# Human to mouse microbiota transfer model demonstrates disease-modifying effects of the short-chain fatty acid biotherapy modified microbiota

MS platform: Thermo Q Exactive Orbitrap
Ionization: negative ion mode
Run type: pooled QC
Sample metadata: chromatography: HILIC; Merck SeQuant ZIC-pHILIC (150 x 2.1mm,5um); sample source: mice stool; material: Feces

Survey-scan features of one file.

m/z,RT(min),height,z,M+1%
106.041,0.58,1.0e6,-,-
106.041,1.05,1.1e6,1,6
132.057,2.57,2.8e5,-,-
713.474,2.91,3.0e5,1,35
487.305,2.92,8.2e5,1,28
94.980,3.00,7.6e5,-,-
865.501,3.06,2.6e6,1,50
715.509,3.06,4.4e5,-,-
460.743,3.06,4.0e5,-,-
451.844,3.06,3.0e5,-,-
1019.505,3.06,2.8e5,-,-
666.059,3.08,1.2e6,1,62
923.505,3.08,9.1e5,-,-
107.036,3.08,5.1e5,-,-
109.041,3.08,4.4e5,-,-
716.518,3.08,3.6e5,-,-
465.235,3.08,3.0e5,-,-
450.334,3.08,2.8e5,-,-
533.456,3.08,2.8e5,-,-
495.349,3.09,1.4e6,-,-
727.492,3.09,4.2e5,-,-
449.751,3.09,3.4e5,-,-
451.378,3.09,3.1e5,-,-
276.209,3.09,3.1e5,-,-
460.348,3.09,2.8e5,-,-
653.510,3.11,2.0e6,-,-
714.507,3.11,1.2e6,-,-
577.482,3.11,1.0e6,-,-
602.445,3.11,6.4e5,-,-
326.727,3.11,6.1e5,-,-
560.475,3.11,5.3e5,-,-
776.513,3.11,5.1e5,1,64
287.230,3.11,3.9e5,-,-
423.233,3.11,3.7e5,-,-
555.337,3.11,3.2e5,-,-
626.482,3.11,3.0e5,-,-
313.719,3.11,2.8e5,-,-
552.463,3.12,1.5e6,1,48
616.461,3.12,1.2e6,-,-
653.456,3.12,7.3e5,-,-
924.506,3.12,5.6e5,1,49
549.284,3.12,3.1e5,-,-
573.451,3.14,2.6e6,-,-
575.466,3.14,2.2e6,1,53
738.507,3.14,2.0e6,-,-
566.479,3.14,1.5e6,-,-
505.299,3.14,1.1e6,-,-
490.281,3.14,7.0e5,-,-
381.337,3.14,5.9e5,-,-
486.256,3.14,4.6e5,-,-
582.347,3.14,4.1e5,-,-
461.327,3.14,4.0e5,-,-
564.338,3.14,3.6e5,-,-
591.463,3.15,2.5e6,-,-
294.220,3.15,9.0e5,-,-
631.494,3.15,8.1e5,-,-
449.248,3.15,7.6e5,-,-
590.449,3.15,6.8e5,-,-
480.288,3.15,6.7e5,-,-
565.447,3.15,4.2e5,-,-
421.226,3.15,4.0e5,-,-
524.308,3.17,1.1e6,-,-
448.241,3.17,8.2e5,2,51
367.358,3.17,7.4e5,-,-
311.223,3.17,6.6e5,-,-
416.362,3.17,5.7e5,-,-
357.280,3.17,4.8e5,-,-
480.323,3.19,2.0e6,-,-
549.321,3.19,1.5e6,-,-
94.980,3.19,1.1e6,-,-
294.722,3.19,8.7e5,-,-
588.469,3.19,7.9e5,-,-
429.373,3.20,1.6e6,-,-
365.342,3.22,2.5e6,-,-
415.357,3.22,2.1e6,-,-
445.365,3.22,6.7e5,-,-
495.276,3.23,1.7e6,-,-
524.231,3.23,1.6e6,-,-
284.253,3.25,1.5e6,-,-
511.304,3.26,2.3e6,-,-
507.275,3.26,2.2e6,-,-
469.256,3.26,2.1e6,-,-
311.168,3.28,2.7e6,-,-
297.280,3.31,2.6e6,-,-
507.273,3.43,2.8e6,-,-
321.207,3.65,2.2e6,-,-
200.174,3.67,2.3e6,-,-
293.176,3.68,2.8e6,-,-
311.186,3.71,2.2e6,-,-
185.155,3.76,2.5e6,-,-
261.179,3.77,2.5e6,-,-
225.186,3.82,2.2e6,-,-
445.332,3.85,2.5e6,-,-
468.237,3.85,2.2e6,-,-
461.248,3.85,2.0e6,-,-
461.362,3.85,2.0e6,-,-
94.980,3.85,1.8e6,-,-
307.191,3.87,1.7e6,-,-
214.189,3.87,1.4e6,-,-
582.340,3.88,2.9e6,-,-
